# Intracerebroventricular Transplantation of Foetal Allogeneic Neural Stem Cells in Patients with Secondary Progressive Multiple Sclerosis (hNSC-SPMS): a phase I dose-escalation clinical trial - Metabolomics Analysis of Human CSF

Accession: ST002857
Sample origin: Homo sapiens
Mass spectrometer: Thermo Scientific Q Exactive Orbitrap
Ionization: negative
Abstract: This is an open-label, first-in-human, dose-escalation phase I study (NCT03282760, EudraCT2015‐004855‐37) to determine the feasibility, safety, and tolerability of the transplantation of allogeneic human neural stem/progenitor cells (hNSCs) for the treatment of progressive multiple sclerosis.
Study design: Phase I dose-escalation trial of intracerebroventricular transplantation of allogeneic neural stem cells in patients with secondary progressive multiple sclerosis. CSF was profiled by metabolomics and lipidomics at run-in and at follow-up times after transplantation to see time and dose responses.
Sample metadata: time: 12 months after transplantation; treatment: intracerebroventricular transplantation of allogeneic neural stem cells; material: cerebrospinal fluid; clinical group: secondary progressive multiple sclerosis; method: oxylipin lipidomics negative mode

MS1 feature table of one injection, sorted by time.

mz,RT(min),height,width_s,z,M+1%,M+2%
292.8276,0.81,6.8e4,4,-,-,-
585.6641,0.81,6.8e4,4,-,-,-
386.8776,0.81,6.7e4,4,-,-,-
355.8554,0.81,6.3e4,4,-,-,-
397.8221,0.81,6.0e4,5,-,-,-
453.7842,0.81,4.8e4,5,-,-,-
352.8979,0.81,4.7e4,3,-,-,-
169.8333,0.81,4.7e4,4,-,-,-
528.7707,0.81,4.6e4,4,-,-,-
330.8012,0.81,4.3e4,4,-,-,-
143.8640,0.81,4.3e4,4,-,-,-
293.8769,0.81,3.8e4,4,-,-,-
435.0450,0.81,3.5e4,4,-,-,-
257.8369,0.81,3.5e4,2,-,-,-
237.9150,0.82,9.8e4,4,-,-,-
330.9160,0.82,9.0e4,5,-,-,-
395.8251,0.82,7.4e4,5,-,-,-
350.9010,0.82,7.3e4,5,-,-,-
182.9064,0.82,7.2e4,5,-,-,-
337.8669,0.82,7.1e4,4,-,-,-
319.8785,0.82,5.7e4,3,-,-,-
218.8524,0.82,5.2e4,2,-,-,-
184.9035,0.82,4.7e4,5,-,-,-
409.7912,0.82,3.5e4,2,-,-,-
176.8579,0.82,3.3e4,2,-,-,-
181.8382,0.82,1.3e5,4,-,-,-
154.9177,0.82,8.4e4,6,-,-,-
388.8746,0.82,6.3e4,4,-,-,-
294.8245,0.82,6.3e4,4,-,-,-
352.7833,0.82,6.2e4,4,-,-,-
253.8606,0.82,6.1e4,4,-,-,-
216.8552,0.82,5.4e4,2,-,-,-
168.8489,0.82,4.6e4,3,-,-,-
339.8636,0.82,3.6e4,4,-,-,-
187.8907,0.82,2.7e4,2,-,-,-
410.7430,0.82,2.7e4,2,-,-,-
209.8334,0.83,1.3e5,5,-,-,-
141.8670,0.83,6.7e4,5,-,-,-
350.7858,0.83,4.0e4,4,-,-,-
228.9647,0.83,3.7e4,4,-,-,-
339.7134,0.83,3.3e4,2,-,-,-
191.8602,0.83,3.3e4,3,-,-,-
203.8438,0.83,3.1e4,3,-,-,-
163.8459,0.83,1.6e5,4,-,-,-
161.8489,0.83,1.4e5,4,-,-,-
159.8777,0.83,1.0e5,4,-,-,-
315.8587,0.83,8.9e4,5,-,-,-
275.9575,0.83,8.5e4,8,-,-,-
123.8767,0.83,6.2e4,6,-,-,-
317.8559,0.83,6.0e4,4,-,-,-
161.8748,0.83,5.8e4,4,-,-,-
212.8862,0.83,4.5e4,4,-,-,-
185.8937,0.83,3.9e4,3,-,-,-
623.9552,0.83,3.8e4,2,-,-,-
236.8649,0.83,3.8e4,4,-,-,-
219.8627,0.83,2.5e4,2,-,-,-
176.8834,0.83,2.5e4,2,-,-,-
165.8429,0.84,6.3e4,3,-,-,-
288.8588,0.84,4.4e4,2,-,-,-
286.8617,0.84,3.9e4,2,-,-,-
218.8737,0.84,3.9e4,3,-,-,-
359.8489,0.84,3.8e4,10,-,-,-
241.7932,0.84,3.6e4,4,-,-,-
142.8748,0.84,3.5e4,4,-,-,-
198.8889,0.84,3.4e4,2,-,-,-
621.9580,0.84,3.0e4,2,-,-,-
129.8661,0.85,1.3e5,5,-,-,-
159.8592,0.85,6.2e4,4,-,-,-
220.8709,0.85,4.3e4,3,-,-,-
296.8906,0.85,4.0e4,2,-,-,-
221.8342,0.85,3.5e4,3,-,-,-
228.9028,0.85,3.5e4,2,-,-,-
104.9525,0.85,3.0e4,2,-,-,-
148.9487,0.85,3.0e4,2,-,-,-
583.1387,0.85,2.7e4,3,-,-,-
243.7904,0.85,2.7e4,3,-,-,-
290.9397,0.85,2.5e4,2,-,-,-
695.9770,0.85,2.0e4,2,-,-,-
215.8682,0.85,5.6e4,3,-,-,-
126.8798,0.85,5.2e4,3,-,-,-
187.8730,0.85,4.2e4,2,-,-,-
128.8769,0.85,3.8e4,3,-,-,-
585.9816,0.85,3.6e4,2,-,-,-
189.8700,0.85,3.1e4,2,-,-,-
164.9265,0.85,2.5e4,2,-,-,-
267.9291,0.85,2.4e4,2,-,-,-
172.8670,0.85,2.0e4,2,-,-,-
132.9664,0.86,1.0e5,7,-,-,-
199.8731,0.86,5.0e4,2,-,-,-
201.8700,0.86,3.5e4,2,-,-,-
134.9634,0.86,3.0e4,2,-,-,-
587.9787,0.86,3.0e4,2,-,-,-
170.8700,0.86,2.6e4,2,-,-,-
105.0181,0.87,8.4e4,2,-,-,-
100.9979,0.87,3.4e4,4,-,-,-
162.9771,0.87,2.4e4,2,-,-,-
217.9517,0.87,7.4e4,2,-,-,-
169.8987,0.87,4.5e4,3,-,-,-
185.9935,0.88,2.7e5,2,-,-,-
365.1359,0.88,2.7e5,2,-,-,-
180.0661,0.88,2.4e5,2,-,-,-
187.9773,0.88,2.3e5,2,-,-,-
129.0183,0.88,2.2e5,3,-,-,-
202.0720,0.88,2.2e5,2,-,-,-
132.8669,0.88,2.2e5,4,-,-,-
199.9410,0.88,2.1e5,45,-,-,-
313.0525,0.88,2.0e5,2,-,-,-
130.0499,0.88,1.9e5,2,-,-,-
203.0139,0.88,1.9e5,3,-,-,-
551.1486,0.88,1.9e5,2,1,39,-
375.0262,0.88,1.8e5,2,-,-,-
267.0738,0.88,1.8e5,2,-,-,-
187.0219,0.88,1.8e5,4,-,-,-
245.9834,0.88,1.6e5,2,-,-,-
123.9009,0.88,1.6e5,3,-,-,-
409.0107,0.88,1.5e5,1,-,-,-
119.0338,0.88,1.5e5,8,-,-,-
173.0088,0.88,1.5e5,2,-,-,-
243.0623,0.88,1.3e5,2,-,-,-
134.8642,0.88,1.3e5,4,-,-,-
103.9190,0.88,1.3e5,63,-,-,-
208.9830,0.88,1.2e5,3,-,-,-
232.9756,0.88,1.1e5,2,-,-,-
218.1034,0.88,1.1e5,2,-,-,-
205.0350,0.88,1.1e5,2,-,-,-
269.9423,0.88,1.0e5,2,-,-,-
235.9737,0.88,1.0e5,2,-,-,-
187.9905,0.88,1.0e5,2,-,-,-
180.9169,0.88,9.9e4,3,-,-,-
160.0608,0.88,9.6e4,2,-,-,-
289.9737,0.88,9.1e4,2,-,-,-
124.8901,0.88,9.0e4,10,-,-,-
229.9722,0.88,8.8e4,2,-,-,-
383.0246,0.88,8.4e4,2,-,-,-
187.0415,0.88,8.3e4,2,-,-,-
279.0396,0.88,8.3e4,2,-,-,-
263.0089,0.88,8.3e4,3,-,-,-
144.0657,0.88,8.2e4,2,-,-,-
467.9588,0.88,7.9e4,2,-,-,-
173.9619,0.88,7.8e4,2,-,-,-
242.0670,0.88,7.4e4,2,-,-,-
237.0022,0.88,7.4e4,2,-,-,-
260.0778,0.88,6.6e4,2,-,-,-
347.8855,0.88,6.5e4,2,-,-,-
142.0501,0.88,6.2e4,2,-,-,-
136.8622,0.88,5.8e4,5,-,-,-
114.9351,0.88,5.6e4,4,-,-,-
267.9447,0.88,5.3e4,2,-,-,-
457.9410,0.88,5.0e4,7,-,-,-
143.9506,0.88,5.0e4,4,-,-,-
311.9554,0.88,4.9e4,3,-,-,-
146.0449,0.88,4.8e4,2,-,-,-
238.0254,0.88,4.7e4,2,-,-,-
258.9585,0.88,4.7e4,2,-,-,-
199.0222,0.88,4.0e4,3,-,-,-
144.9584,0.88,3.8e4,73,-,-,-
349.8824,0.88,3.6e4,2,-,-,-
125.8979,0.88,3.3e4,2,-,-,-
122.8930,0.89,2.5e5,14,-,-,-
179.0565,0.89,2.0e5,4,-,-,-
413.9042,0.89,1.9e5,3,-,-,-
130.0863,0.89,1.7e5,3,-,-,-
258.9970,0.89,1.6e5,3,-,-,-
243.9682,0.89,1.5e5,2,-,-,-
371.0108,0.89,1.4e5,2,-,-,-
276.0857,0.89,1.3e5,2,-,-,-
316.9558,0.89,1.3e5,2,-,-,-
154.0614,0.89,1.2e5,14,-,-,-
257.0758,0.89,1.2e5,3,-,-,-
381.0398,0.89,1.0e5,2,-,-,-
171.9462,0.89,1.0e5,3,-,-,-
326.9844,0.89,9.9e4,3,-,-,-
252.9800,0.89,9.1e4,3,-,-,-
222.0302,0.89,8.7e4,3,-,-,-
230.0129,0.89,8.5e4,2,-,-,-
204.9413,0.89,8.5e4,3,-,-,-
261.0415,0.89,8.3e4,2,-,-,-
113.0345,0.89,8.2e4,24,-,-,-
318.9529,0.89,7.5e4,3,-,-,-
173.0461,0.89,7.4e4,7,-,-,-
269.0260,0.89,7.0e4,2,-,-,-
251.8639,0.89,6.7e4,4,-,-,-
248.9785,0.89,6.7e4,5,-,-,-
415.9010,0.89,6.6e4,3,-,-,-
155.0454,0.89,6.5e4,8,-,-,-
384.9430,0.89,6.4e4,2,-,-,-
292.9431,0.89,6.2e4,2,-,-,-
269.0881,0.89,6.0e4,2,-,-,-
206.9385,0.89,5.9e4,3,-,-,-
213.0015,0.89,5.8e4,11,-,-,-
271.9399,0.89,5.6e4,3,-,-,-
325.0160,0.89,5.6e4,4,-,-,-
438.9981,0.89,5.5e4,2,-,-,-
155.9508,0.89,5.2e4,3,-,-,-
369.9609,0.89,4.9e4,7,-,-,-
247.0438,0.89,4.9e4,3,-,-,-
148.9668,0.89,4.8e4,3,-,-,-
405.0056,0.89,4.7e4,2,-,-,-
335.9609,0.89,4.6e4,7,-,-,-
260.9942,0.89,4.5e4,2,-,-,-
116.0342,0.89,4.3e4,7,-,-,-
473.8597,0.89,4.0e4,3,-,-,-
142.0613,0.89,3.9e4,3,-,-,-
196.0724,0.89,3.7e4,6,-,-,-
479.9228,0.89,3.7e4,4,-,-,-
525.9177,0.89,3.7e4,2,-,-,-
135.0191,0.89,3.6e4,5,-,-,-
328.9817,0.89,3.6e4,2,-,-,-
167.0458,0.89,3.6e4,3,-,-,-
236.8660,0.89,3.0e4,4,-,-,-
237.0077,0.89,2.8e4,3,-,-,-
270.9608,0.89,2.9e5,5,-,-,-
160.9980,0.89,2.3e5,4,-,-,-
137.0347,0.89,1.4e5,7,-,-,-
139.0504,0.89,1.2e5,12,-,-,-
154.9274,0.89,1.0e5,17,-,-,-
178.0617,0.89,9.4e4,7,-,-,-
322.8564,0.89,9.2e4,3,-,-,-
177.0221,0.89,8.7e4,2,-,-,-
217.8837,0.89,8.5e4,7,-,-,-
162.9951,0.89,8.3e4,3,-,-,-
471.8629,0.89,6.9e4,3,-,-,-
337.0135,0.89,6.6e4,3,-,-,-
183.9153,0.89,6.4e4,4,-,-,-
320.8594,0.89,6.4e4,3,-,-,-
374.9147,0.89,6.2e4,2,-,-,-
253.8609,0.89,5.9e4,4,-,-,-
262.9006,0.89,5.6e4,3,-,-,-
264.8977,0.89,5.5e4,3,-,-,-
394.9716,0.89,5.1e4,3,-,-,-
219.0886,0.89,5.1e4,20,-,-,-
376.9115,0.89,4.9e4,2,-,-,-
272.9295,0.89,4.9e4,5,-,-,-
182.9472,0.89,4.7e4,7,-,-,-
330.8884,0.89,4.7e4,4,-,-,-
158.0353,0.89,4.4e4,9,-,-,-
332.8852,0.89,4.2e4,3,-,-,-
182.9162,0.89,4.1e4,3,-,-,-
121.8964,0.89,4.0e4,4,-,-,-
386.9400,0.89,3.9e4,3,-,-,-
217.8951,0.89,3.8e4,3,-,-,-
324.8535,0.89,3.7e4,3,-,-,-
257.9001,0.89,3.6e4,9,-,-,-
184.9436,0.89,3.6e4,5,-,-,-
122.0237,0.89,3.2e4,31,-,-,-
174.0014,0.89,3.2e4,2,-,-,-
192.9355,0.89,3.0e4,2,-,-,-
188.0459,0.89,3.0e4,4,-,-,-
229.0690,0.90,1.2e5,5,-,-,-
208.9533,0.90,9.5e4,9,-,-,-
180.9203,0.90,9.1e4,4,-,-,-
198.9244,0.90,7.5e4,5,-,-,-
110.0235,0.90,5.3e4,22,-,-,-
120.0192,0.90,4.6e4,14,-,-,-
182.0568,0.90,3.9e4,5,-,-,-
168.8316,0.90,3.2e4,2,-,-,-
153.0298,0.90,3.0e4,5,-,-,-
181.9181,0.91,2.0e5,5,-,-,-
162.8417,0.91,1.6e5,5,-,-,-
164.8387,0.91,1.6e5,5,-,-,-
227.0536,0.91,1.1e5,3,-,-,-
201.0778,0.91,8.1e4,8,-,-,-
193.0727,0.91,6.7e4,7,-,-,-
120.8985,0.91,5.0e4,5,-,-,-
423.9331,0.91,5.0e4,12,-,-,-
340.9167,0.91,4.1e4,5,-,-,-
213.0779,0.91,3.6e4,7,-,-,-
224.9992,0.91,3.2e4,11,-,-,-
162.0665,0.91,1.5e5,64,-,-,-
151.0504,0.91,1.4e5,68,-,-,-
135.0554,0.91,9.3e4,67,-,-,-
172.9981,0.91,9.1e4,3,-,-,-
166.8349,0.91,6.2e4,5,-,-,-
150.0301,0.91,6.1e4,6,-,-,-
282.9584,0.91,5.4e4,7,-,-,-
292.9872,0.91,5.3e4,12,-,-,-
217.0728,0.91,4.6e4,6,-,-,-
350.9456,0.91,4.1e4,6,-,-,-
130.8675,0.91,3.9e4,12,-,-,-
231.0887,0.91,3.7e4,23,-,-,-
218.8739,0.91,3.3e4,4,-,-,-
167.0568,0.91,3.0e4,5,-,-,-
228.9422,0.91,2.7e4,2,-,-,-
136.0507,0.92,3.0e5,11,-,-,-
134.0350,0.92,2.9e5,22,-,-,-
125.0346,0.92,2.0e5,24,-,-,-
107.0351,0.92,1.5e5,22,-,-,-
107.0239,0.92,1.5e5,23,-,-,-
166.0615,0.92,1.2e5,7,-,-,-
189.0777,0.92,1.2e5,23,-,-,-
119.0240,0.92,1.1e5,7,-,-,-
111.0188,0.92,8.8e4,21,-,-,-
116.0243,0.92,8.6e4,30,-,-,-
205.0728,0.92,6.4e4,6,-,-,-
123.0189,0.92,6.3e4,7,-,-,-
114.0185,0.92,5.4e4,9,-,-,-
214.0732,0.92,5.1e4,5,-,-,-
207.0885,0.92,5.1e4,18,-,-,-
172.0622,0.92,5.0e4,21,-,-,-
118.0580,0.92,4.7e4,5,-,-,-
190.0730,0.92,4.3e4,6,-,-,-
183.0269,0.92,4.0e4,3,-,-,-
136.8907,0.92,4.0e4,14,-,-,-
137.0459,0.92,3.9e4,11,-,-,-
360.9747,0.92,3.7e4,14,-,-,-
188.0571,0.92,3.4e4,5,-,-,-
192.9170,0.92,3.3e4,10,-,-,-
127.0138,0.92,3.2e4,119,-,-,-
341.9295,0.92,3.1e4,3,-,-,-
174.9952,0.92,3.0e4,2,-,-,-
244.0844,0.92,3.0e4,4,-,-,-
510.8523,0.92,2.9e4,13,-,-,-
162.0302,0.92,2.8e4,3,-,-,-
122.0349,0.93,2.9e5,7,-,-,-
132.0557,0.93,2.6e5,66,-,-,-
163.0618,0.93,2.4e5,7,-,-,-
121.0396,0.93,2.0e5,64,-,-,-
145.0513,0.93,1.9e5,7,-,-,-
127.0502,0.93,1.9e5,66,-,-,-
121.0508,0.93,1.7e5,25,-,-,-
133.0397,0.93,1.6e5,63,-,-,-
175.0620,0.93,1.5e5,6,-,-,-
157.0512,0.93,1.4e5,21,-,-,-
160.0509,0.93,1.4e5,7,-,-,-
133.0511,0.93,1.3e5,26,-,-,-
140.0456,0.93,1.3e5,7,-,-,-
110.0348,0.93,1.3e5,34,-,-,-
171.0670,0.93,1.3e5,26,-,-,-
118.0399,0.93,1.1e5,23,-,-,-
164.0459,0.93,1.1e5,7,-,-,-
152.0457,0.93,1.1e5,7,-,-,-
177.0776,0.93,9.9e4,27,-,-,-
187.0621,0.93,9.7e4,6,-,-,-
146.0352,0.93,9.4e4,6,-,-,-
174.0666,0.93,8.7e4,65,-,-,-
108.0191,0.93,8.5e4,31,-,-,-
174.8866,0.93,6.6e4,11,-,-,-
191.0569,0.93,6.5e4,5,-,-,-
138.0299,0.93,5.7e4,7,-,-,-
149.0348,0.93,5.7e4,7,-,-,-
126.0298,0.93,5.5e4,13,-,-,-
142.0402,0.93,5.5e4,7,-,-,-
141.0297,0.93,5.4e4,6,-,-,-
156.0560,0.93,4.9e4,11,-,-,-
190.0618,0.93,4.9e4,7,-,-,-
151.0613,0.93,4.7e4,9,-,-,-
142.9953,0.93,4.6e4,4,-,-,-
228.0891,0.93,4.6e4,6,-,-,-
183.0670,0.93,3.9e4,6,-,-,-
203.0570,0.93,3.8e4,4,-,-,-
129.0295,0.93,3.5e4,8,-,-,-
194.0568,0.93,3.5e4,4,-,-,-
156.9245,0.93,3.2e4,14,-,-,-
204.0891,0.93,3.1e4,7,-,-,-
169.0513,0.93,2.9e4,2,-,-,-
208.0726,0.93,2.8e4,4,-,-,-
226.0735,0.93,2.7e4,2,-,-,-
137.0235,0.93,2.4e4,8,-,-,-
104.9268,0.93,5.1e4,41,-,-,-
199.0622,0.93,3.8e4,10,-,-,-
232.0840,0.93,3.4e4,4,-,-,-
173.8684,0.93,3.3e4,11,-,-,-
200.0574,0.93,3.1e4,3,-,-,-
145.9618,0.93,2.8e4,2,-,-,-
186.0669,0.93,2.7e4,5,-,-,-
102.9556,0.94,1.2e5,15,-,-,-
175.0138,0.94,8.2e4,5,-,-,-
127.8725,0.94,5.5e4,11,-,-,-
154.8977,0.94,5.3e4,12,-,-,-
205.8395,0.94,5.0e4,12,-,-,-
172.0510,0.94,4.3e4,7,-,-,-
163.0507,0.94,3.5e4,7,-,-,-
128.8770,0.94,3.0e4,9,-,-,-
119.9459,0.94,2.8e4,3,-,-,-
240.9287,0.94,2.2e4,2,-,-,-
181.0502,0.95,2.3e5,4,-,-,-
149.0461,0.95,9.7e4,7,-,-,-
162.0190,0.95,7.0e4,7,-,-,-
216.0890,0.95,5.8e4,6,-,-,-
104.9526,0.95,5.4e4,16,-,-,-
128.8704,0.95,5.4e4,13,-,-,-
176.0460,0.95,5.0e4,7,-,-,-
195.1135,0.95,4.6e4,57,-,-,-
239.0095,0.95,4.0e4,3,-,-,-
177.0108,0.95,3.0e4,2,-,-,-
131.0352,0.95,1.3e5,6,-,-,-
129.8782,0.95,4.8e4,11,-,-,-
126.8799,0.95,4.5e4,11,-,-,-
306.9195,0.95,4.0e4,13,-,-,-
198.0782,0.95,3.5e4,21,-,-,-
296.8908,0.95,3.2e4,3,-,-,-
134.8937,0.96,1.2e5,11,-,-,-
238.9318,0.96,6.8e4,11,-,-,-
325.8879,0.96,4.3e4,13,-,-,-
148.9489,0.96,3.4e4,14,-,-,-
170.8702,0.96,3.2e4,12,-,-,-
174.0777,0.96,3.1e4,2,-,-,-
170.9436,0.96,3.1e4,11,-,-,-
242.1050,0.96,2.7e4,3,-,-,-
124.0505,0.97,2.2e5,67,-,-,-
